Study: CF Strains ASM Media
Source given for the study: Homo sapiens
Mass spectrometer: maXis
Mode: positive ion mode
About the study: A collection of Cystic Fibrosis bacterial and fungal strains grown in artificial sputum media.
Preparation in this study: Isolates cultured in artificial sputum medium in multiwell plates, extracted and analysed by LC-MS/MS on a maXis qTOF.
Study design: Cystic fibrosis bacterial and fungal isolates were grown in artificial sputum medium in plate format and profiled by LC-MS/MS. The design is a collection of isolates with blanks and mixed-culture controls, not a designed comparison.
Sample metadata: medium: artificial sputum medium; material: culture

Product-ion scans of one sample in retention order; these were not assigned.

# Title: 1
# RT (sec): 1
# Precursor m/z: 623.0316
m/z, I
125.9909, 150
186.9637, 240
225.9923, 145
289.9437, 95
333.9584, 95
373.9626, 140
374.0257, 195
393.9658, 290
411.9713, 143
413.9777, 116
416.9547, 113
455.9905, 247
475.9991, 140
477.9864, 324
540.0068, 999
542.0128, 104
558.0166, 575
623.0282, 677
//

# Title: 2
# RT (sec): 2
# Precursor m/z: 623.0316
m/z, I
291.9406, 131
311.0664, 152
349.9716, 103
351.9552, 129
353.9826, 147
393.9714, 126
415.9756, 232
455.9857, 138
475.9853, 133
477.9933, 292
496.0082, 98
538.0109, 182
540.0093, 999
541.0167, 136
616.2170, 152
623.0297, 658
//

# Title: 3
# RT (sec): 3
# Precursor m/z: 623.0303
m/z, I
221.8694, 184
248.9834, 144
287.9565, 123
309.9493, 116
351.9560, 153
393.9746, 165
415.9972, 100
455.9820, 197
475.9886, 209
477.9908, 356
540.0081, 476
541.0113, 281
558.0161, 414
623.0317, 999
//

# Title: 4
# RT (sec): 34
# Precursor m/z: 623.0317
m/z, I
152.0539, 219
167.9363, 117
221.1089, 184
289.9424, 196
291.9472, 126
329.9556, 110
333.9534, 163
350.9688, 126
383.0285, 175
393.9666, 462
414.9740, 149
415.9674, 121
455.9901, 219
457.9926, 159
476.0011, 161
477.9839, 303
494.0055, 215
540.0071, 516
541.0060, 140
558.0137, 180
623.0307, 999
//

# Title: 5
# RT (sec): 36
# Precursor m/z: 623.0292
m/z, I
136.0691, 146
137.0913, 159
188.9831, 157
191.9569, 143
249.9783, 161
290.9300, 148
331.9467, 371
336.9471, 112
353.9576, 179
393.9749, 121
395.9864, 165
413.9719, 168
414.9651, 112
455.9818, 203
456.9817, 172
458.0581, 148
475.9803, 163
477.9892, 386
478.9774, 124
540.0061, 999
558.0151, 289
623.0283, 558
//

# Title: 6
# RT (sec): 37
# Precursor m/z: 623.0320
m/z, I
137.0401, 223
193.9976, 204
204.9799, 226
245.9394, 195
282.9787, 213
289.9423, 294
289.9835, 198
352.9369, 223
387.1675, 207
393.9700, 325
416.9560, 260
434.9615, 189
455.9867, 297
475.9857, 467
477.9904, 275
540.0060, 844
541.0109, 331
558.0148, 189
569.9318, 216
592.2460, 198
595.7633, 291
623.0291, 999
//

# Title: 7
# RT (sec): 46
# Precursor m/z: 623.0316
m/z, I
159.0316, 183
213.1018, 163
274.9377, 220
289.9512, 193
290.1001, 161
290.9252, 161
290.9931, 163
332.0713, 168
354.9380, 168
413.9730, 324
415.9725, 250
455.9730, 208
475.9966, 250
477.9881, 438
478.9980, 279
540.0031, 957
541.0154, 292
558.0076, 183
577.9989, 173
620.0630, 136
620.7698, 181
623.0294, 999
//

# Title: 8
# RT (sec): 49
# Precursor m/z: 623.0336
m/z, I
112.0480, 139
136.0608, 280
216.0873, 180
247.9322, 119
275.0736, 102
289.9499, 111
331.9494, 199
353.9546, 113
391.9658, 119
393.9718, 173
413.0085, 145
413.9720, 182
415.9694, 128
436.0239, 123
455.9902, 249
475.9899, 221
540.0040, 999
541.0135, 97
541.9990, 162
558.0240, 252
560.0526, 104
623.0323, 436
//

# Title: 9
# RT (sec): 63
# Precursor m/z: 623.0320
m/z, I
136.0628, 189
142.9480, 320
173.0787, 202
204.9515, 240
265.0782, 333
267.9523, 205
279.0367, 218
289.9448, 250
295.1209, 234
331.9608, 234
334.2578, 189
351.9587, 304
371.9601, 205
373.9679, 192
404.1091, 224
415.9740, 323
455.9853, 199
475.9923, 263
540.0063, 903
558.0112, 218
619.1516, 195
623.0326, 999
//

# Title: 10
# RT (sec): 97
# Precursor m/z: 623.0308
m/z, I
212.9128, 255
247.9289, 269
269.9438, 288
290.9372, 265
300.9165, 283
311.9432, 269
331.9557, 748
380.4107, 274
392.9775, 293
393.9734, 307
394.0225, 311
415.9714, 446
424.0612, 274
463.2456, 283
475.9947, 637
476.9942, 269
478.0541, 279
540.0018, 953
540.9908, 255
558.0144, 362
563.4059, 255
623.0311, 999
//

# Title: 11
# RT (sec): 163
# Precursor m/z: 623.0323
m/z, I
95.0293, 298
112.0712, 257
126.0648, 267
136.0625, 513
144.0672, 246
152.0532, 226
159.0768, 226
184.9632, 229
286.1174, 226
287.1338, 226
336.2197, 246
338.1324, 264
393.9634, 337
415.6956, 236
415.9753, 222
451.4330, 226
464.2523, 278
502.9221, 260
517.4511, 250
540.0068, 999
558.0129, 371
623.0284, 708
//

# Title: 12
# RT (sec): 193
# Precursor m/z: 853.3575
m/z, I
138.0518, 190
215.1276, 181
231.1068, 190
242.1155, 380
299.0748, 181
302.9512, 176
308.1179, 279
346.2363, 204
360.1552, 187
367.1337, 199
373.1571, 181
407.1909, 999
407.2679, 179
408.1921, 219
441.2780, 227
472.2440, 173
482.2841, 187
597.1857, 170
764.0822, 170
773.9106, 176
808.0010, 184
853.3569, 570
//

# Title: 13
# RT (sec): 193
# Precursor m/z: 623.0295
m/z, I
78.9145, 320
110.0726, 325
115.0921, 345
153.0746, 330
173.0924, 340
176.1492, 340
184.1125, 365
198.9936, 355
214.0835, 320
226.1505, 355
235.1221, 314
269.9309, 386
277.1968, 370
329.9505, 309
393.9715, 340
406.0773, 340
475.9956, 578
477.9938, 639
535.2573, 360
540.0096, 878
541.0263, 330
623.0336, 999
//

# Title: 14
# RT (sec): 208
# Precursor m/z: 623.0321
m/z, I
114.0666, 190
120.0821, 211
129.1030, 196
194.9903, 214
221.0738, 181
242.9281, 190
284.0835, 202
331.9543, 256
393.9741, 353
415.0070, 190
475.9866, 235
477.0082, 269
477.9882, 229
482.2977, 235
492.6597, 187
494.3068, 214
525.2489, 190
539.9515, 211
540.0056, 709
558.0134, 419
582.8126, 199
623.0231, 999
//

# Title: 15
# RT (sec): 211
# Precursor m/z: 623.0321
m/z, I
114.0878, 219
123.9973, 256
157.0979, 277
167.0338, 213
222.0559, 226
226.1655, 219
265.1644, 246
288.9250, 219
373.9717, 304
393.9702, 419
396.9600, 378
406.1936, 260
413.9761, 324
415.9772, 361
416.9582, 243
420.2389, 219
455.9834, 341
475.9943, 344
477.9935, 290
540.0073, 739
558.0161, 250
623.0317, 999
//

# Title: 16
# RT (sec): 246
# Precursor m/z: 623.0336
m/z, I
120.0799, 199
145.1070, 155
157.1036, 147
172.1073, 147
196.1160, 160
212.1365, 155
215.1437, 157
254.9361, 150
291.9368, 157
341.2134, 142
366.2395, 150
390.8610, 160
396.1290, 165
415.9733, 469
477.9852, 260
478.9765, 255
519.9910, 150
525.2943, 145
540.0051, 383
558.0255, 273
618.9936, 147
623.0342, 999
//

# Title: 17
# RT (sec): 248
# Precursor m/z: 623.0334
m/z, I
62.9055, 186
120.0813, 177
204.0931, 195
237.1035, 212
240.1384, 215
265.9485, 172
292.1406, 192
327.1685, 186
345.1906, 172
354.9496, 186
360.9255, 183
381.1367, 180
384.1736, 183
434.1833, 177
455.9880, 338
475.9867, 186
477.9880, 492
478.9942, 275
540.0046, 761
541.0157, 312
558.0187, 363
623.0283, 999
//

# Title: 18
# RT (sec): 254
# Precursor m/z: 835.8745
m/z, I
136.0759, 530
182.0815, 999
231.0946, 424
293.1114, 300
295.1449, 247
311.1252, 659
312.1297, 258
328.1177, 323
346.1264, 264
412.1716, 404
415.1817, 317
455.2431, 230
465.1547, 208
475.2112, 337
509.1887, 227
527.1970, 396
527.2368, 230
578.8025, 213
631.2794, 239
754.3671, 345
755.3452, 365
804.3399, 213
//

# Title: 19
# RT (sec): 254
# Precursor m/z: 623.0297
m/z, I
126.0555, 276
129.1046, 676
136.0738, 293
143.1168, 289
183.1106, 276
184.1018, 268
191.9543, 272
212.1046, 289
212.1249, 268
251.1321, 310
383.2195, 268
413.9760, 298
415.9702, 417
442.1890, 306
452.7727, 378
453.9028, 327
477.9836, 672
539.8635, 268
540.0064, 999
541.0029, 400
558.0049, 451
623.0310, 863
//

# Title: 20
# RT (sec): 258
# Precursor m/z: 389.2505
m/z, I
65.9319, 110
149.0282, 108
150.0281, 135
156.9977, 173
189.1253, 75
195.1512, 85
198.0887, 92
201.0629, 137
223.1266, 85
229.0054, 98
238.9385, 83
258.9988, 114
283.1561, 77
288.8879, 94
300.9790, 117
312.9486, 131
315.0126, 114
330.2035, 98
337.1899, 117
357.0649, 77
357.8278, 100
389.2505, 999
//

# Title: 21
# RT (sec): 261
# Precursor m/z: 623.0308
m/z, I
73.0825, 232
86.0993, 262
129.0626, 222
137.0774, 202
157.0775, 198
188.9817, 225
229.0807, 205
238.1158, 198
289.9343, 340
296.1670, 202
331.9559, 286
349.9751, 236
377.1964, 252
411.1850, 195
415.9736, 551
435.9787, 246
477.9886, 448
478.0594, 195
538.7789, 249
540.0071, 844
558.0093, 420
623.0301, 999
//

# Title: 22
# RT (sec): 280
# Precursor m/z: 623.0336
m/z, I
187.1105, 183
226.1237, 246
247.9480, 232
274.9303, 222
309.9568, 183
315.9659, 189
332.0156, 222
332.3344, 179
351.9587, 259
393.9815, 202
415.9710, 375
415.9994, 216
416.9706, 196
455.9888, 249
457.9751, 226
475.9890, 999
477.9859, 359
540.0049, 375
558.0103, 202
602.0974, 212
613.0482, 186
623.0289, 647
//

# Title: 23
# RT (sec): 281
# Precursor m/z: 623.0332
m/z, I
140.9562, 195
142.1244, 240
156.0725, 223
167.0800, 219
167.9445, 226
193.0492, 205
199.1311, 212
274.9305, 310
309.9501, 198
331.9540, 191
349.9630, 209
365.0040, 191
377.9803, 212
439.0428, 198
455.9832, 334
465.1820, 191
476.1269, 191
531.2839, 237
540.0037, 950
558.0154, 278
582.7593, 216
623.0281, 999
//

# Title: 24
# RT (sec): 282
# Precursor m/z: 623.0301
m/z, I
169.0152, 164
198.0889, 156
216.1097, 158
219.1477, 164
288.0100, 180
289.9463, 183
290.9423, 158
291.9332, 166
309.1621, 188
331.9503, 183
352.8664, 172
353.9561, 197
371.9677, 177
392.0288, 194
393.9807, 254
457.9688, 270
475.9964, 439
477.9890, 489
540.0103, 999
558.0236, 197
618.0835, 199
623.0344, 655
//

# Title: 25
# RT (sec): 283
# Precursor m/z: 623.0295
m/z, I
153.0648, 167
183.0755, 152
215.1027, 164
274.9289, 191
329.9594, 181
330.9298, 159
339.4127, 162
351.9625, 194
353.9546, 248
368.7180, 167
393.9715, 311
413.9838, 184
472.7279, 162
475.9939, 196
477.9929, 250
503.0644, 154
540.0054, 999
540.9970, 164
550.4777, 162
555.8495, 157
558.0131, 399
623.0319, 642
//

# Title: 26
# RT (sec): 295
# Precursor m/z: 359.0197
m/z, I
89.0382, 116
110.0893, 108
114.0390, 116
116.0462, 113
117.0560, 121
118.0647, 99
142.0650, 209
156.0733, 190
163.0754, 120
169.0153, 99
172.0681, 118
175.0719, 116
176.0886, 103
184.0829, 135
195.1123, 111
199.0815, 137
215.0867, 251
226.0719, 132
227.0795, 999
228.0860, 289
229.1679, 110
245.0937, 132
//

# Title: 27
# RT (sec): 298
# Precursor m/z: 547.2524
m/z, I
137.0784, 78
171.0941, 66
171.1539, 61
200.0887, 57
228.0677, 58
231.0977, 63
242.0580, 56
254.1525, 57
256.8660, 98
269.0889, 57
271.2584, 57
284.2571, 65
286.0633, 65
297.6875, 71
304.1702, 63
309.1969, 54
356.2237, 101
391.1790, 61
417.0012, 52
468.0888, 63
519.2510, 58
547.2521, 999
//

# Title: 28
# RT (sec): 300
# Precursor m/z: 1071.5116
m/z, I
329.1602, 53
362.1914, 106
392.1941, 60
434.8708, 59
444.8093, 54
453.2379, 80
491.4730, 67
498.3095, 63
515.0795, 56
525.2684, 188
526.2771, 142
526.3377, 62
528.1954, 56
532.3013, 61
542.9019, 61
544.2505, 72
547.2509, 999
547.3534, 62
548.2524, 389
549.2639, 61
733.0886, 57
758.3564, 58
//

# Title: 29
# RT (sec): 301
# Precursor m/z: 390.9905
m/z, I
111.0504, 166
123.1134, 154
149.0217, 424
167.0383, 147
183.0997, 159
198.9908, 152
217.0968, 231
225.1204, 137
227.0782, 149
228.1668, 152
241.1034, 137
245.0910, 999
246.0915, 197
263.1020, 645
264.1057, 231
293.0108, 169
311.1400, 130
346.1993, 147
348.0363, 128
354.2831, 135
385.2689, 147
389.1374, 140
//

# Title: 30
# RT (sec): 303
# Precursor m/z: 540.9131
m/z, I
136.0759, 187
152.9997, 415
199.1451, 146
200.9565, 103
202.9529, 108
210.0682, 393
211.0695, 157
235.1463, 161
263.1395, 288
352.9476, 760
353.9515, 268
354.9447, 949
355.9510, 123
355.9987, 108
379.0318, 999
380.0322, 263
381.0317, 954
382.0338, 149
444.9219, 138
457.9359, 165
538.9175, 208
540.9148, 582
//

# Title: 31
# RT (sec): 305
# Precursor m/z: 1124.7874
m/z, I
120.0776, 111
150.0572, 101
181.1013, 90
188.1097, 91
229.1467, 101
276.1289, 115
305.1661, 120
381.1403, 90
388.1499, 85
530.9768, 93
561.8976, 93
562.8940, 168
580.8413, 93
582.8827, 463
584.8766, 999
585.8855, 128
586.8717, 507
587.8762, 133
588.8742, 99
589.9794, 93
603.9082, 88
937.9951, 93
//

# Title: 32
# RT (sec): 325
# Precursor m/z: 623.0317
m/z, I
125.9827, 240
200.1141, 209
235.8207, 206
246.0049, 247
264.8409, 179
266.2013, 179
274.9642, 199
329.9590, 233
332.1678, 182
342.3231, 278
352.9525, 192
387.2146, 206
393.9663, 220
409.1582, 305
413.9738, 182
415.9774, 247
476.9948, 326
540.0090, 731
541.0080, 278
558.0212, 278
590.5978, 213
623.0282, 999
//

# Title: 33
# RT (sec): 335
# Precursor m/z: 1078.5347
m/z, I
136.0784, 25
258.1612, 32
286.1552, 27
349.9971, 26
363.2155, 27
421.2173, 27
520.2968, 28
531.2542, 229
531.3184, 27
532.2604, 112
548.2841, 96
549.2836, 99
551.2827, 30
555.0813, 34
570.2684, 999
571.2725, 381
571.3434, 35
572.2723, 113
572.6827, 31
573.2680, 40
627.7529, 27
992.4433, 28
//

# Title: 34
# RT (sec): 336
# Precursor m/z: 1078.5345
m/z, I
205.1023, 45
346.3176, 38
348.9602, 41
385.2181, 40
389.4668, 39
510.2797, 41
510.3624, 52
531.2574, 360
532.2589, 115
532.3242, 39
548.2847, 166
548.3624, 39
549.2870, 101
550.2889, 67
568.2009, 56
570.2675, 999
570.3442, 54
571.2696, 484
571.3705, 39
572.2740, 59
604.2550, 40
1076.1930, 46
//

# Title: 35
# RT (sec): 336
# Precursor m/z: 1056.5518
m/z, I
247.1472, 182
263.1335, 145
286.1525, 196
350.1554, 107
362.2018, 256
385.2223, 377
386.2228, 98
410.2097, 141
449.2157, 440
450.2176, 90
481.2731, 119
504.2287, 90
509.2693, 173
510.2694, 98
513.2045, 102
520.2917, 429
521.3035, 154
548.1622, 97
548.2847, 999
549.2869, 539
570.2752, 111
1049.5195, 102
//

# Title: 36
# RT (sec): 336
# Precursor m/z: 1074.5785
m/z, I
120.0841, 66
186.0894, 65
189.0897, 56
323.1579, 57
362.2048, 61
363.2211, 59
382.4492, 79
385.2198, 66
409.1692, 117
469.1879, 68
509.2777, 165
520.2775, 59
531.2589, 234
532.2549, 73
547.2597, 57
548.2863, 595
548.3685, 90
548.4136, 88
549.2864, 141
569.2960, 66
570.2678, 999
571.2682, 203
//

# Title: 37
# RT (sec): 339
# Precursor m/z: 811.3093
m/z, I
121.9583, 17
223.1296, 15
232.0961, 18
267.1199, 15
275.0697, 18
305.6804, 20
308.1111, 22
313.8846, 16
318.3448, 15
364.1880, 15
387.1872, 24
392.7495, 15
409.1630, 43
409.2401, 19
410.1607, 21
423.3007, 14
425.1357, 999
425.7680, 15
426.0822, 14
426.1393, 220
427.1384, 103
428.1419, 42
//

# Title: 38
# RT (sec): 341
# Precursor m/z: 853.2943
m/z, I
120.0733, 52
140.9751, 54
202.9644, 49
376.7370, 56
377.3315, 50
387.1756, 51
409.1625, 999
409.8477, 51
410.0869, 53
410.1612, 301
411.1721, 113
427.1211, 62
435.1530, 53
467.1204, 78
471.1391, 58
482.9438, 49
532.6412, 52
537.1052, 57
544.7891, 49
570.2739, 70
735.0442, 52
808.0024, 71
//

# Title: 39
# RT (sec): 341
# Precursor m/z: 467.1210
m/z, I
84.0804, 94
101.0635, 116
127.0350, 84
160.0461, 107
163.1187, 152
195.0402, 86
229.1529, 107
249.1578, 124
272.1303, 84
308.0065, 99
310.1137, 135
322.3118, 126
338.3151, 114
351.9711, 90
363.2669, 131
409.1603, 999
409.2269, 120
409.4052, 94
410.1704, 375
411.0680, 96
449.2961, 84
449.7241, 99
//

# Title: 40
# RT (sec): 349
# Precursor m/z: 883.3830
m/z, I
80.9476, 108
110.0663, 75
133.0737, 82
303.1105, 72
328.7494, 95
335.0188, 65
360.9253, 78
372.6505, 67
392.7259, 79
404.0931, 71
409.1637, 74
418.8260, 60
445.1282, 68
453.1873, 999
454.1933, 290
454.9070, 65
455.1958, 202
455.2928, 74
609.0730, 70
728.9880, 78
774.8956, 64
864.0540, 67
//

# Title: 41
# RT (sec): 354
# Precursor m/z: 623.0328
m/z, I
128.9488, 227
176.0676, 205
186.1601, 212
187.9626, 201
245.0644, 216
247.9262, 224
310.0263, 246
331.9671, 205
333.9819, 209
375.9640, 261
420.1902, 201
455.9820, 224
475.1518, 197
475.9907, 380
477.9865, 671
478.9725, 197
540.0103, 999
541.0421, 257
558.0227, 272
559.0415, 242
579.9941, 212
623.0300, 578
//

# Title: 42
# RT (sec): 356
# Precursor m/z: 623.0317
m/z, I
105.9840, 363
125.9886, 480
154.0329, 409
207.1344, 486
210.0052, 350
256.7993, 370
268.0663, 350
291.9707, 376
310.8107, 376
329.1893, 357
331.9940, 370
332.9400, 344
333.3536, 454
394.9944, 409
478.0022, 415
520.0136, 350
537.3354, 376
540.0010, 714
558.0170, 525
620.6861, 344
621.0823, 434
623.0299, 999
//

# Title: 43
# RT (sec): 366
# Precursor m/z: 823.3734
m/z, I
175.1325, 106
304.1497, 115
313.2441, 110
332.8748, 104
350.2614, 97
376.9223, 104
381.1522, 138
384.2554, 104
409.1559, 106
410.1784, 104
415.2094, 182
416.2128, 104
437.1933, 999
438.1958, 314
453.1620, 108
502.2536, 115
520.1588, 93
552.2817, 95
554.5947, 112
575.0164, 106
615.1371, 106
630.2661, 115
//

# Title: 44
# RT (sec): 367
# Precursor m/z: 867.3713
m/z, I
115.0538, 36
120.0820, 33
235.1039, 36
262.2850, 33
276.1290, 39
276.9786, 42
297.7494, 34
303.8689, 30
415.3956, 66
433.8477, 32
437.1920, 132
437.2281, 29
438.1686, 34
438.2014, 39
445.3505, 36
452.2737, 38
453.1671, 999
454.1702, 422
455.1675, 157
456.1697, 57
624.9921, 29
699.9417, 31
//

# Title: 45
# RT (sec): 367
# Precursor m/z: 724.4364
m/z, I
136.0831, 85
158.0180, 90
243.1356, 79
307.2254, 87
313.3179, 75
345.9776, 82
412.0801, 97
437.1940, 999
437.5246, 82
438.1905, 214
438.2560, 95
439.2028, 134
451.2935, 92
453.1598, 87
501.2383, 75
529.1327, 90
544.8121, 84
608.2002, 79
611.0812, 92
621.0030, 117
629.2383, 79
692.1381, 90
//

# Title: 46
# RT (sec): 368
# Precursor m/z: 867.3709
m/z, I
119.0907, 31
182.0790, 34
205.7832, 28
277.2067, 28
340.1967, 30
342.9889, 32
363.0127, 28
367.2517, 31
415.1928, 29
437.1949, 67
438.1921, 59
452.2988, 31
453.1671, 999
454.1676, 261
454.2352, 31
455.1688, 137
455.2469, 37
456.1758, 29
516.8178, 43
573.1061, 32
603.5273, 27
735.7119, 27
//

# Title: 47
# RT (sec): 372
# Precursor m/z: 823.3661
m/z, I
84.0421, 95
107.9659, 76
177.1136, 120
184.0694, 137
207.0402, 84
207.1372, 93
244.0912, 93
246.0361, 106
263.0968, 111
389.1100, 79
390.9276, 106
409.2502, 83
413.0490, 95
416.2021, 98
417.8015, 79
426.9894, 111
437.1970, 999
545.6753, 91
613.2303, 84
617.6537, 90
618.7955, 90
709.0110, 97
//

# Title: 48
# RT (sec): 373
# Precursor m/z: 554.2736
m/z, I
96.0786, 52
123.1180, 55
129.1001, 74
170.0974, 52
199.1425, 77
231.1524, 52
249.1299, 69
255.1552, 54
328.1444, 62
341.2980, 73
355.1520, 68
369.0906, 65
377.8723, 55
396.1885, 57
406.2180, 62
438.1867, 70
461.2805, 80
523.7693, 65
526.2810, 116
528.2783, 67
551.2621, 54
554.2720, 999
//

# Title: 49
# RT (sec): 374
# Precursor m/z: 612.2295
m/z, I
132.0988, 71
197.0861, 79
236.9120, 67
250.8426, 55
274.0851, 67
311.1440, 56
324.1383, 56
338.2788, 73
396.9606, 67
407.3167, 56
425.3977, 132
426.4110, 99
428.2108, 68
442.7413, 70
451.0322, 74
554.2712, 999
554.3661, 65
555.2791, 302
556.9288, 53
557.2713, 77
576.2499, 55
576.2902, 70
//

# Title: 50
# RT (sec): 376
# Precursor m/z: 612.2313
m/z, I
98.9860, 89
135.1133, 94
151.0135, 92
182.1356, 109
198.1676, 146
243.0863, 87
257.1341, 89
337.2744, 237
373.2344, 102
409.3170, 89
441.2870, 104
455.2213, 92
493.6973, 92
512.0846, 105
517.1622, 113
526.2701, 92
527.2373, 120
554.2768, 999
555.2755, 154
556.2722, 205
557.2619, 92
593.2729, 91
//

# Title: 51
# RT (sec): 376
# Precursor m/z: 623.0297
m/z, I
103.0617, 257
117.0669, 272
133.0601, 209
164.9314, 249
203.1770, 288
219.0804, 213
231.1857, 265
248.0046, 229
248.9854, 280
269.2361, 217
289.9433, 284
324.1418, 233
335.2147, 213
349.3694, 233
351.9601, 280
395.6824, 269
420.9746, 253
478.9901, 241
540.0084, 999
558.0126, 569
621.5238, 225
623.0325, 913
//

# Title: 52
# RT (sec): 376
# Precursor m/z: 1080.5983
m/z, I
121.0862, 115
157.0526, 95
159.0945, 81
175.0826, 98
215.0535, 90
267.8972, 92
286.1512, 90
345.3238, 69
371.4010, 67
385.2421, 95
433.2237, 104
434.2261, 78
504.2978, 142
505.3236, 93
532.2905, 602
533.2980, 244
542.5970, 84
554.1692, 70
554.2747, 999
555.2799, 187
685.2581, 72
884.7512, 101
//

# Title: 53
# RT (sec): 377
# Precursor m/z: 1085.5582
m/z, I
273.1216, 93
324.1381, 106
453.1791, 80
461.0457, 80
474.7576, 74
496.8911, 70
505.2966, 82
532.2809, 199
533.2963, 135
554.2742, 999
555.0256, 62
555.2773, 425
556.2778, 229
556.6519, 64
557.2747, 85
692.3530, 90
728.3179, 68
865.0366, 68
925.0029, 76
926.1882, 64
956.4126, 68
1049.0701, 67
//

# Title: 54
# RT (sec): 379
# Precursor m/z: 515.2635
m/z, I
104.1055, 24
121.1014, 30
142.0652, 23
159.1119, 28
172.1463, 25
202.1128, 31
212.0785, 23
218.2571, 32
220.1473, 28
228.1233, 30
297.1837, 25
309.1517, 27
311.2558, 26
334.2981, 30
359.9290, 27
396.1837, 23
411.0315, 25
415.1727, 26
426.2627, 24
457.2401, 32
487.2769, 26
515.2619, 999
//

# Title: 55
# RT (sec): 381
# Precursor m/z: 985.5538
m/z, I
171.1437, 121
199.1480, 164
219.1582, 211
247.1408, 133
267.1522, 215
268.1509, 143
295.1393, 309
346.1256, 168
346.2119, 471
390.1304, 133
394.2122, 807
395.2169, 340
422.2043, 141
448.2631, 125
464.2952, 127
465.2870, 395
493.2837, 999
494.2849, 326
495.2878, 123
515.2540, 246
921.9935, 151
957.2054, 125
//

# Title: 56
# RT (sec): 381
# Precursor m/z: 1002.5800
m/z, I
77.9305, 51
295.1413, 53
296.1396, 54
324.1487, 58
335.2217, 65
345.3346, 53
346.2120, 72
394.2147, 139
420.9728, 49
433.1236, 52
465.2804, 83
482.3892, 63
493.2811, 490
494.2816, 196
510.3034, 58
515.2632, 999
515.4815, 55
516.2607, 180
819.2496, 54
943.9926, 115
944.1751, 61
944.9851, 110
//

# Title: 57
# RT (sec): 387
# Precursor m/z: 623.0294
m/z, I
109.0613, 262
127.9259, 249
132.1100, 267
171.1462, 258
204.9515, 249
247.9385, 262
249.0854, 276
268.9879, 258
294.9364, 285
308.9908, 330
353.1278, 258
354.9119, 244
413.8007, 312
413.9810, 307
416.9242, 294
475.9920, 321
477.9833, 737
540.0064, 985
553.3217, 276
593.8822, 271
621.1956, 249
623.0305, 999
//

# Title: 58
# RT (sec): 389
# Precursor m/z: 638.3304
m/z, I
135.0000, 121
146.9807, 78
172.1594, 100
201.1165, 94
247.2444, 75
271.9270, 75
325.1803, 80
326.2206, 86
329.2323, 94
339.2957, 103
347.1915, 75
349.2131, 75
371.1633, 72
460.9091, 70
475.2384, 75
480.3786, 106
500.2732, 85
534.7537, 92
566.1326, 85
569.5289, 81
610.9733, 75
638.3306, 999
//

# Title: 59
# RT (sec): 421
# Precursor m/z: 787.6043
m/z, I
73.8799, 84
124.9377, 83
125.0110, 100
183.8780, 114
184.0728, 999
185.0752, 220
204.0845, 86
279.1963, 89
353.2177, 75
372.2516, 80
419.2534, 70
454.9749, 97
478.2722, 83
486.9842, 77
512.1921, 88
544.3390, 83
605.5320, 83
669.7769, 72
689.6331, 70
727.5667, 67
769.0273, 80
787.6025, 97
//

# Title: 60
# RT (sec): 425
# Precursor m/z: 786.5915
m/z, I
97.0983, 68
103.9595, 82
124.0924, 86
179.1669, 61
184.0717, 999
185.0780, 58
326.8776, 76
339.2330, 62
413.2871, 58
421.2289, 64
425.4378, 64
466.2283, 62
543.4946, 70
596.1026, 69
599.5096, 72
600.5201, 61
725.5052, 68
734.9624, 61
753.9394, 66
780.8881, 82
782.5610, 109
786.5905, 269
//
